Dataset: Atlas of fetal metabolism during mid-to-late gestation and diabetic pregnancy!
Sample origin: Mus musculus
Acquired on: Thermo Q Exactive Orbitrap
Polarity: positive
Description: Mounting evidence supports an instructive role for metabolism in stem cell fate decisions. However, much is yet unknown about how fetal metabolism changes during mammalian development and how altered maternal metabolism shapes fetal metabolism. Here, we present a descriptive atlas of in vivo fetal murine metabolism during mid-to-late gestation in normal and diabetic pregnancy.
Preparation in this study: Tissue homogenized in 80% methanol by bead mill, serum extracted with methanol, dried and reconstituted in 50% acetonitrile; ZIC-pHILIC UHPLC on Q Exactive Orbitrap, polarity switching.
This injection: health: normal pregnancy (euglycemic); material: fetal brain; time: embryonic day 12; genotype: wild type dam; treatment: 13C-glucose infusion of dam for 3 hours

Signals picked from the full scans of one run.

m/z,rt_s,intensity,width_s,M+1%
213.121,669,1.1e4,55,-
116.083,669,9.2e3,21,-
112.050,669,9.2e3,96,-
164.091,669,8.9e3,121,-
173.128,669,7.8e3,21,-
192.159,669,5.9e3,21,-
344.183,672,9.5e4,21,16
155.078,672,7.7e4,24,-
424.100,672,5.1e4,17,-
212.074,672,3.2e4,35,-
177.060,672,2.6e4,24,-
163.107,672,2.4e4,31,-
136.107,672,2.1e4,24,-
177.086,672,1.2e4,28,-
275.036,672,8.5e3,17,-
133.080,676,5.1e4,28,-
466.111,676,2.4e4,17,35
133.055,676,2.1e4,24,-
469.120,676,1.5e4,14,-
195.058,676,1.3e4,24,-
116.057,676,1.1e4,21,-
196.092,676,1.0e4,17,-
214.646,676,8.5e3,17,-
154.990,676,6.7e3,21,-
274.175,676,5.7e3,18,-
332.052,679,1.1e4,80,-
164.008,679,1.0e4,80,-
170.128,679,7.6e3,41,-
235.164,683,1.5e4,21,-
240.924,683,8.7e3,63,-
142.948,686,8.2e4,83,-
100.112,686,4.2e4,49,-
164.929,686,3.5e4,80,-
158.921,686,9.8e3,70,-
244.032,686,8.6e3,49,-
330.071,686,7.0e3,67,-
284.195,686,6.6e3,63,-
369.248,690,1.0e5,28,21
185.128,690,2.2e4,35,-
242.998,690,1.6e4,74,-
262.906,690,8.7e3,63,-
271.225,690,6.2e3,50,-
245.148,690,6.0e3,35,-
81.045,690,5.8e3,28,-
598.065,694,1.8e5,18,30
603.022,694,5.1e4,21,26
358.028,694,4.1e4,24,-
405.007,694,3.9e4,18,-
604.085,694,3.8e4,18,-
212.011,694,3.7e4,32,-
601.075,694,2.7e4,21,-
422.034,694,2.1e4,18,-
625.004,694,1.7e4,18,-
603.082,694,1.2e4,14,-
581.039,694,1.2e4,14,-
609.042,694,1.2e4,14,-
384.965,694,8.3e3,49,-
190.131,694,8.3e3,18,-
172.169,694,7.9e3,31,-
206.139,694,5.4e3,46,-
357.248,697,9.9e4,28,19
179.128,697,1.9e4,32,-
116.107,697,8.0e3,59,-
183.137,697,5.8e3,35,-
562.991,700,4.2e4,28,20
581.002,700,2.7e4,28,28
161.105,700,2.0e4,28,-
164.128,700,1.7e4,28,-
665.923,700,1.1e4,24,-
529.012,700,1.1e4,21,-
561.942,700,1.1e4,31,-
134.081,700,8.4e3,94,-
281.086,700,7.9e3,14,-
567.960,700,7.9e3,28,-
583.923,700,6.7e3,18,-
227.200,700,6.4e3,38,-
372.214,704,1.1e5,21,14
563.975,704,7.3e4,28,28
183.110,704,4.5e4,24,-
586.991,704,3.8e4,28,36
545.978,704,3.5e4,31,-
243.157,704,2.7e4,24,-
144.101,704,2.5e4,53,-
205.092,704,2.1e4,24,-
585.957,704,2.0e4,31,34
243.136,704,1.9e4,164,-
527.006,704,1.7e4,24,45
643.940,704,1.7e4,24,-
162.125,704,1.4e4,28,-
567.943,704,1.0e4,21,-
541.022,704,9.5e3,14,-
143.048,704,7.4e3,60,-
164.136,704,6.4e3,28,-
250.179,704,6.3e3,28,-
183.974,704,6.1e3,31,-
331.001,704,6.1e3,46,-
230.174,704,5.9e3,25,-
149.063,704,5.9e3,18,-
213.111,704,5.2e3,21,-
161.150,707,2.0e4,21,-
545.962,707,1.8e4,24,41
161.121,707,1.7e4,21,-
188.139,707,1.6e4,24,-
254.160,707,9.7e3,32,-
221.016,707,8.4e3,63,-
205.118,707,7.7e3,35,-
279.092,707,6.1e3,53,-
226.179,707,6.1e3,32,-
171.992,707,5.9e3,56,-
212.058,711,5.2e4,28,-
96.957,711,6.8e3,56,-
150.026,711,6.1e3,21,-
215.076,711,5.8e3,25,-
181.122,711,5.7e3,53,-
207.133,714,2.0e4,35,-
220.924,714,1.7e4,77,-
223.953,714,1.7e4,77,-
201.972,714,1.7e4,80,-
163.032,714,1.5e4,84,-
222.920,714,1.1e4,60,-
219.982,714,9.6e3,53,-
277.094,714,9.3e3,56,-
239.931,714,9.0e3,70,-
193.001,714,8.4e3,80,-
178.986,714,8.3e3,77,-
274.175,714,7.0e3,28,-
171.120,714,6.5e3,56,-
144.138,714,5.7e3,25,-
120.972,718,2.5e4,66,-
160.107,718,1.8e4,42,-
217.949,718,1.8e4,83,-
487.211,718,1.7e4,25,-
168.945,718,1.6e4,63,-
197.008,718,8.9e3,53,-
176.961,718,7.7e3,80,-
290.033,718,7.5e3,56,-
198.943,718,6.9e3,21,-
184.888,718,6.8e3,14,-
136.949,718,6.7e3,25,-
170.128,718,6.0e3,21,-
118.082,718,5.0e3,25,-
325.159,721,1.1e5,31,14
128.953,721,4.7e4,73,-
347.141,721,2.4e4,31,-
256.058,721,2.0e4,73,-
144.927,721,1.9e4,73,-
226.935,721,7.4e3,46,-
186.911,721,5.8e3,18,-
261.120,725,3.1e4,80,-
203.150,725,2.6e4,31,-
137.983,725,2.4e4,80,-
203.955,725,1.4e4,66,-
197.016,725,1.4e4,87,-
162.928,725,1.4e4,70,-
198.000,725,9.5e3,73,-
162.906,725,9.4e3,28,-
273.959,725,8.4e3,38,-
297.959,725,7.8e3,56,-
203.006,729,3.7e4,90,-
122.006,729,3.1e4,73,-
186.943,729,2.0e4,60,-
274.056,729,1.4e4,70,-
202.921,729,1.3e4,60,-
354.034,729,1.2e4,73,-
166.974,729,6.6e3,28,-
209.068,732,2.4e4,35,-
275.090,732,1.9e4,77,-
291.067,732,1.1e4,80,-
136.075,732,6.7e3,49,-
212.033,736,9.6e3,77,-
445.163,736,8.9e3,31,-
156.990,736,8.9e3,80,-
147.092,739,1.4e5,17,-
250.050,739,1.1e5,116,7
280.262,739,7.8e4,17,-
251.134,739,6.8e4,23,15
209.074,739,6.4e4,20,-
147.063,739,5.3e4,17,-
289.052,739,4.6e4,17,-
235.079,739,4.3e4,473,-
267.070,739,4.2e4,17,-
212.074,739,4.2e4,34,-
212.118,739,4.0e4,13,-
423.181,739,3.5e4,17,-
231.068,739,3.2e4,17,-
266.078,739,2.9e4,17,-
249.066,739,2.8e4,17,-
212.137,739,2.7e4,14,-
212.053,739,2.3e4,10,-
207.091,739,2.2e4,40,-
207.050,739,2.2e4,20,-
296.257,739,2.0e4,17,-
267.058,739,1.9e4,39,-
289.040,739,1.3e4,14,-
198.123,739,1.1e4,107,-
153.090,739,9.3e3,120,-
242.157,739,8.2e3,31,-
201.123,739,7.7e3,34,-
187.107,739,7.5e3,39,-
315.199,742,1.2e5,13,-
84.081,742,1.0e5,10,-
315.186,742,9.2e4,16,20
185.068,742,8.0e4,17,-
283.281,742,7.9e4,20,-
337.180,742,7.2e4,13,-
147.100,742,6.8e4,16,-
210.108,742,5.2e4,40,-
359.163,742,5.1e4,13,-
340.188,742,4.5e4,20,-
147.126,742,4.1e4,23,-
267.112,742,4.1e4,40,-
337.168,742,3.6e4,16,-
317.217,742,3.6e4,29,-
226.085,742,3.2e4,36,-
413.163,742,3.1e4,20,-
331.164,742,3.0e4,16,-
399.143,742,2.5e4,113,-
402.163,742,2.4e4,14,-
363.045,742,1.7e4,43,-
358.127,742,1.1e4,20,-
153.050,742,9.2e3,31,-
212.129,746,1.3e5,40,8
212.176,746,2.7e4,49,-
212.111,746,2.5e4,56,-
171.137,746,2.2e4,53,-
112.076,746,1.9e4,40,-
260.171,746,1.7e4,26,-
74.024,746,1.3e4,13,-
285.068,746,1.3e4,39,-
287.220,746,1.0e4,113,-
394.187,746,9.6e3,99,-
225.122,746,9.4e3,220,-
147.094,749,2.3e5,23,12
147.118,749,2.1e5,23,-
148.109,749,2.0e5,29,9
191.102,749,1.7e5,26,7
490.163,749,1.7e5,19,21
147.107,749,1.5e5,29,-
212.105,749,1.2e5,76,-
129.102,749,8.4e4,26,-
147.120,749,6.4e4,26,-
147.088,749,5.3e4,26,-
212.114,749,5.0e4,20,-
512.146,749,4.6e4,26,-
490.149,749,2.9e4,26,43
147.096,749,2.9e4,29,-
212.049,749,2.9e4,39,-
385.243,749,2.9e4,23,-
636.254,749,2.3e4,16,-
211.848,749,1.4e4,39,-
130.070,749,1.4e4,16,-
186.112,749,1.1e4,295,-
99.055,749,1.1e4,116,-
536.163,749,1.0e4,26,-
505.219,749,1.0e4,23,-
229.198,749,1.0e4,269,-
216.122,749,9.9e3,134,-
240.170,749,9.7e3,117,-
213.064,749,9.3e3,91,-
118.100,749,9.2e3,382,-
300.193,749,9.1e3,62,-
229.073,749,7.9e3,29,-
189.081,749,7.7e3,26,-
276.070,752,7.7e4,19,-
789.249,752,7.5e4,16,-
286.054,752,5.5e4,16,-
194.044,752,5.4e4,19,-
147.102,752,4.7e4,23,-
258.060,752,4.6e4,16,-
216.631,752,3.9e4,19,-
679.267,752,3.9e4,16,-
326.089,752,3.7e4,16,-
811.223,752,2.8e4,16,-
212.077,752,2.8e4,50,-
204.134,752,2.5e4,26,-
193.133,752,2.3e4,136,-
492.138,752,2.1e4,22,-
262.049,752,1.7e4,23,-
833.206,752,1.7e4,16,-
439.209,752,1.2e4,19,-
139.111,752,1.0e4,113,-
129.017,752,9.3e3,13,-
621.566,752,9.2e3,47,-
174.148,752,8.7e3,16,-
190.143,752,8.7e3,54,-
274.273,752,8.7e3,113,-
555.144,755,2.3e5,19,23
251.159,755,1.8e5,22,26
360.031,755,1.6e5,19,14
660.170,755,1.5e5,16,30
425.138,755,1.2e5,13,20
339.102,755,1.1e5,16,-
147.064,755,1.0e5,13,-
257.179,755,6.7e4,22,-
385.071,755,6.1e4,22,22
212.054,755,5.4e4,16,-
687.108,755,4.3e4,19,32
147.137,755,4.3e4,29,-
322.141,755,4.1e4,22,-
322.056,755,4.1e4,19,-
353.117,755,4.0e4,19,-
492.181,755,3.4e4,13,-
533.162,755,3.2e4,19,-
571.118,755,2.7e4,19,-
506.127,755,2.6e4,23,-
681.097,755,2.2e4,19,-
254.169,755,2.2e4,22,-
212.122,755,2.0e4,51,-
432.254,755,1.9e4,16,-
274.175,755,1.7e4,23,-
468.242,755,1.6e4,360,-
225.089,755,1.5e4,29,-
80.518,755,1.4e4,13,-
348.071,755,1.3e4,16,-
153.127,755,1.1e4,167,-
184.133,755,9.8e3,197,-
108.081,755,9.7e3,83,-
253.179,755,9.1e3,469,-
154.086,755,8.2e3,57,-
147.091,759,1.4e5,10,-
212.125,759,1.2e5,19,-
366.039,759,8.7e4,32,17
174.123,759,5.5e4,22,-
212.136,759,3.4e4,49,-
382.199,759,3.4e4,29,-
401.048,759,3.2e4,26,-
382.013,759,1.3e4,26,-
212.341,759,1.2e4,66,-
200.164,759,1.0e4,500,-
129.127,759,8.3e3,26,-
177.102,759,8.1e3,16,-
421.320,759,7.4e3,163,-
212.057,762,6.4e4,36,-
407.053,762,2.8e4,26,-
128.070,762,1.4e4,126,-
709.788,762,1.3e4,33,-
423.030,762,1.1e4,13,-
464.002,762,1.1e4,16,-
200.183,762,1.1e4,456,-
464.016,762,1.1e4,29,-
264.158,762,1.0e4,338,-
144.138,762,9.5e3,106,-
212.010,765,2.5e4,13,-
388.021,765,2.1e4,29,-
157.169,765,1.9e4,77,-
229.154,765,1.6e4,59,-
202.143,765,8.6e3,476,-
171.088,765,7.9e3,26,-
238.179,768,1.3e4,598,-
165.070,768,1.2e4,232,-
289.040,768,8.2e3,16,-
415.209,768,8.1e3,23,-
175.086,772,5.5e4,36,-
70.065,772,3.8e4,13,-
165.067,772,2.6e4,432,-
175.099,772,2.4e4,40,-
158.096,772,1.0e4,503,-
211.169,772,8.4e3,425,-
193.143,772,7.2e3,79,-
406.221,772,7.0e3,57,-
315.148,772,6.3e3,27,-
175.150,775,4.8e4,33,-
175.138,775,3.4e4,23,-
187.096,775,9.7e3,291,-
206.138,775,7.0e3,82,-
175.092,778,2.1e5,16,7
175.110,778,2.0e5,33,-
158.092,778,1.7e5,30,8
175.112,778,1.6e5,30,-
175.057,778,1.0e5,37,-
175.180,778,8.7e4,20,-
175.133,778,7.8e4,20,-
175.129,778,7.2e4,30,-
175.108,778,6.6e4,36,-
175.106,778,4.0e4,43,-
295.076,778,4.0e4,23,-
212.114,778,3.2e4,17,-
317.058,778,2.3e4,23,-
253.095,778,1.6e4,33,-
157.108,778,1.3e4,30,-
279.092,778,1.0e4,50,-
368.194,778,1.0e4,13,-
391.051,778,9.3e3,20,-
169.085,778,8.5e3,432,-
198.096,778,7.7e3,37,-
428.035,778,7.3e3,51,-
341.001,778,7.3e3,33,-
198.007,778,7.2e3,177,-
219.082,781,1.5e5,26,9
146.165,781,1.2e5,503,-
238.114,781,7.8e4,26,18
349.229,781,6.6e4,20,-
219.108,781,5.4e4,27,-
371.211,781,4.6e4,20,-
237.080,781,4.6e4,26,-
254.091,781,3.6e4,23,-
213.074,781,2.8e4,23,-
130.097,781,2.6e4,33,-
257.152,781,2.6e4,23,-
178.128,781,2.3e4,23,-
